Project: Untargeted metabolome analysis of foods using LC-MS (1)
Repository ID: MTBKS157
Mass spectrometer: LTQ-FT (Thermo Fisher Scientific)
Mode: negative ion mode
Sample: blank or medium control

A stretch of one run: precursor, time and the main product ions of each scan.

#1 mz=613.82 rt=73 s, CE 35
381.36;100.00

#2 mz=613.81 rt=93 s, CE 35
545.62;100.00

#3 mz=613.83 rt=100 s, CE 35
582.72;100.00

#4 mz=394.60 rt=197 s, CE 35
216.99;100.00

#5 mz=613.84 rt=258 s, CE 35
428.12;100.00

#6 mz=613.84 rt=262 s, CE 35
379.29;100.00

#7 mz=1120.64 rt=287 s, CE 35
809.44;100.00

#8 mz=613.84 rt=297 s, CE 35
539.40;100.00

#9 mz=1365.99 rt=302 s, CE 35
1038.64;15.91 / 1135.47;8.49 / 1184.98;20.03 / 1206.18;100.00 / 1220.37;16.49 /
1275.18;38.23 / 1276.04;29.69 / 1342.10;35.45

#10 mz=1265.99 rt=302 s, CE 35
510.14;13.61 / 1005.77;11.24 / 1085.09;21.86 / 1105.95;100.00 / 1175.16;16.33 /
1220.49;8.92

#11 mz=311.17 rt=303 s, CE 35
166.08;9.20 / 169.18;4.54 / 182.69;11.71 / 184.19;4.75 / 223.03;8.02 /
223.99;5.97 / 225.53;7.26 / 248.79;19.96 / 264.90;16.85 / 266.78;98.63 /
267.88;13.04 / 270.10;32.40 / 271.06;9.54 / 278.80;10.26 / 279.43;6.54 /
291.05;9.73 / 292.76;100.00 / 293.83;26.20 / 296.11;12.30 / 311.01;15.84

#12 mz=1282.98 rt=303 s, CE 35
627.85;22.78 / 1108.34;83.06 / 1135.90;37.74 / 1137.46;50.39 / 1192.14;100.00

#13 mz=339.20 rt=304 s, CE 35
191.03;15.67 / 191.89;4.68 / 192.91;13.68 / 250.73;5.24 / 251.82;4.04 /
292.81;12.78 / 294.20;26.44 / 294.84;100.00 / 295.85;14.26 / 311.70;6.70 /
320.90;14.65 / 338.88;4.63

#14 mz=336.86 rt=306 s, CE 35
146.89;11.84 / 190.94;100.00 / 262.88;7.60 / 292.80;63.04

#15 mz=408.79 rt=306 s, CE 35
334.88;8.12 / 364.75;100.00

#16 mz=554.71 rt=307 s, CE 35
408.89;22.02 / 464.48;6.26 / 480.66;100.00 / 498.59;10.80 / 510.72;6.78

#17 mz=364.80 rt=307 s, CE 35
320.87;12.50 / 334.87;100.00 / 352.76;16.83

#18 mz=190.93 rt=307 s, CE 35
146.89;100.00

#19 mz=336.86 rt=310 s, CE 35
146.87;16.37 / 190.85;100.00 / 262.90;9.48 / 292.85;81.40

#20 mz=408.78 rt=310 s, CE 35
334.75;7.07 / 364.81;100.00

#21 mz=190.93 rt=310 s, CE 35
146.80;100.00

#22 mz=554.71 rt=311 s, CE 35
408.90;10.63 / 420.72;15.62 / 480.78;100.00 / 492.50;8.01 / 498.07;4.86 /
499.45;15.01 / 508.76;54.83 / 510.88;15.48 / 526.26;13.96 / 531.82;6.95

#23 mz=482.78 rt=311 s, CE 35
336.76;100.00 / 339.00;9.84 / 352.80;11.91 / 376.79;10.11 / 377.92;4.56 /
384.00;4.54 / 393.02;6.95 / 394.41;13.92 / 395.65;8.68 / 406.89;6.20 /
408.88;5.23 / 422.26;5.47 / 425.01;9.47 / 436.73;28.76 / 438.98;18.77 /
439.71;10.65 / 451.37;10.16 / 460.07;45.00 / 465.05;4.15 / 465.98;16.46

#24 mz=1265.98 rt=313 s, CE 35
1005.89;6.59 / 1025.40;4.71 / 1105.96;100.00 / 1245.59;7.12

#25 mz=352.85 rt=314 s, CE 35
190.85;5.29 / 218.92;4.95 / 262.85;100.00 / 264.93;14.92 / 308.89;17.55

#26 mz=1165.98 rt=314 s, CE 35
752.33;5.86 / 1006.12;100.00 / 1113.35;10.02 / 1166.11;11.01

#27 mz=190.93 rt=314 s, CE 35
146.80;100.00

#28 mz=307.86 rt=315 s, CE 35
217.93;4.76 / 219.95;4.65 / 235.95;7.33 / 261.95;5.13 / 263.84;100.00

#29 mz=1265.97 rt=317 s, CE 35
1013.48;6.89 / 1106.04;100.00 / 1181.74;4.81 / 1232.97;10.68

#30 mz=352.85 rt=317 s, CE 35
190.77;11.21 / 218.88;5.31 / 262.85;100.00 / 264.90;10.88 / 306.81;4.01 /
308.92;11.89
